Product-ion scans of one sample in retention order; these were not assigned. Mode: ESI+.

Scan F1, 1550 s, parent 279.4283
81.0853 2
149.1280 22
169.1471 1
173.1792 2
177.0859 1
201.1197 32
205.1376 29
219.1507 100
234.1791 2
243.1510 5
246.9922 3
261.2127 3

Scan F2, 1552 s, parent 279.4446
149.1497 27
167.1414 2
201.1009 14
205.1375 16
219.1106 100
237.9919 4

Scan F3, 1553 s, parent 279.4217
119.1470 1
149.1419 50
173.1172 1
201.1313 19
204.8871 7
205.1506 9
219.1388 100
221.2038 4
241.0550 1
261.2416 3

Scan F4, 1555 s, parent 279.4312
149.1065 27
167.0856 3
173.1483 4
187.0860 6
201.1854 32
205.1664 29
219.1384 100
237.9985 3
242.0858 3
243.1592 2

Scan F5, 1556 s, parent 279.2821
149.1510 29
191.2103 4
201.1492 19
205.0829 15
205.2573 5
219.1481 100

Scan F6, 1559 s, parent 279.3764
149.1370 34
201.1339 20
204.7746 2
205.1492 19
219.1377 100
220.1169 2
221.1173 1
223.1706 4
233.2418 6
251.0456 5
254.9292 2
261.1792 2

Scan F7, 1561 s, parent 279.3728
149.1320 42
167.1482 4
201.0940 19
204.2439 1
205.1232 9
215.1788 3
219.1222 100
221.0637 1
261.1339 2

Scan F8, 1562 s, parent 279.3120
149.1202 40
159.1171 3
167.0858 3
201.1096 23
205.0819 18
215.2419 3
219.1261 100
223.1499 2
233.0230 3
243.3053 2
261.2419 1

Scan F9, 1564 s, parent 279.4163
149.1582 36
201.1605 8
205.1229 16
219.1558 100
223.2106 3
237.8979 1
243.0623 3
245.0858 3
260.2424 4
261.1671 2

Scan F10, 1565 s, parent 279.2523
149.0733 38
195.2422 1
201.1253 25
205.1266 22
215.0857 3
219.1255 100
246.1168 2
250.1791 2
251.0231 1
261.0231 1

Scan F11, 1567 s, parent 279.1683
149.1037 26
172.9917 2
201.0981 25
205.1660 14
219.1210 100
233.0984 4
261.1165 2

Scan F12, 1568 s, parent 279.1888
149.1810 29
175.1790 4
201.0966 17
204.8953 22
205.2372 5
219.1411 100
242.1168 4

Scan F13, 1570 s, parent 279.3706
149.1554 31
150.1784 1
185.1793 3
201.1416 9
205.1581 17
219.1016 100
222.8689 3
223.1194 8
238.0222 1
251.1172 8
261.1564 8

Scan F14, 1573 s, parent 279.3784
149.1288 35
194.1033 3
201.0909 19
205.1718 15
219.1055 100
233.2103 2
242.3047 3
243.1429 2

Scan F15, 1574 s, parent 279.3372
149.0919 27
166.2108 1
167.1276 4
201.1473 13
205.1328 15
219.1146 100
221.1478 2
223.1497 3
233.1617 3
242.2109 1
243.2302 4
261.1796 2

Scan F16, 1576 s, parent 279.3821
149.1402 22
170.1485 2
201.1290 16
205.1276 18
215.2106 4
219.1362 100
233.1479 2
234.0857 2
241.0859 4
252.0546 3
261.3069 3

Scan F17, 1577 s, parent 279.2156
149.0838 53
183.1857 9
197.1482 6
201.1176 15
205.1567 27
219.1434 100
223.1172 3
243.1784 2

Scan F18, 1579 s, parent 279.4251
149.0999 13
201.1414 21
203.1486 1
205.0747 20
219.1176 100
261.1794 2

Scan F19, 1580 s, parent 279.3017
149.0602 16
165.2113 1
167.0964 10
194.0231 5
201.1662 18
205.1505 20
219.1077 100
233.0859 3
242.8389 7
261.3290 5

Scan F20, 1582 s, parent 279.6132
149.1481 20
173.0857 2
201.1272 17
203.9602 1
205.1496 15
219.1260 100
220.1169 3
223.1481 4
239.0231 2
241.3044 2

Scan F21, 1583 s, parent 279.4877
149.0979 30
181.1167 4
201.1167 14
205.1965 10
219.1308 100

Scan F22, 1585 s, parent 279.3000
149.1474 23
167.1075 2
187.2416 3
194.0859 4
201.1749 8
204.8980 10
205.2033 15
219.1094 100
222.1485 9
225.1793 5
238.0545 4
243.2412 1

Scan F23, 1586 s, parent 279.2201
149.0994 33
201.1199 18
205.2140 8
215.2102 2
219.1656 100
243.2421 4
251.2105 4
261.1217 2

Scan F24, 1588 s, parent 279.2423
149.0825 48
167.1470 2
173.1791 3
191.0851 3
201.1080 35
205.0420 21
219.1088 100
233.1796 7
248.2111 3

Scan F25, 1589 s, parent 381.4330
161.1023 13
173.1558 11
181.1477 31
187.1801 18
193.1700 14
197.2220 25
201.1713 12
215.1789 60
225.1547 32
243.1766 100
261.1888 76
275.1577 24
293.1923 15
343.2838 13

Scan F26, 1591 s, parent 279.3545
149.0699 41
163.1797 2
164.9910 1
167.0542 2
201.1432 23
205.1796 10
211.0229 2
219.1248 100
223.1474 1
232.9112 2
233.0970 2
238.9595 1
261.1441 4

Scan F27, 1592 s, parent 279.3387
149.0742 33
201.0716 18
204.7727 2
205.1405 22
210.8986 1
215.2417 2
219.1089 100
235.0858 3
243.2101 1
251.0546 4

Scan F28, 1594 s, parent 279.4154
149.1108 28
201.1508 17
205.0393 11
205.2613 4
219.1424 100
233.2421 2
237.1792 2
243.1165 1
256.0540 1
261.2366 1

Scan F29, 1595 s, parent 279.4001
149.0753 22
167.2097 6
169.1807 2
181.1795 4
194.0547 1
201.0764 24
205.1745 18
219.1209 100
233.2416 2
237.9292 3
243.2217 4
256.0223 1

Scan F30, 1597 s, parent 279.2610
149.1148 37
179.2104 2
201.1378 29
204.2104 3
205.1105 22
219.1236 100
220.0540 2
223.1333 4
237.9598 1
243.3040 2
261.1846 1

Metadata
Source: Chlosyne lacinia
Study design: Plant-insect interaction between Tithonia diversifolia and the butterfly Chlosyne lacinia was profiled by untargeted LC-MS/MS. Extracts of plant leaves and of insect feces, larvae, pupae, butterflies and eggs were compared to follow how plant metabolites are processed.
Run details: method: positive mode, ion trap; material: larvae; extract: methanol:water 7:3
Dataset: C.lacinia e T. diversifolia
Accession: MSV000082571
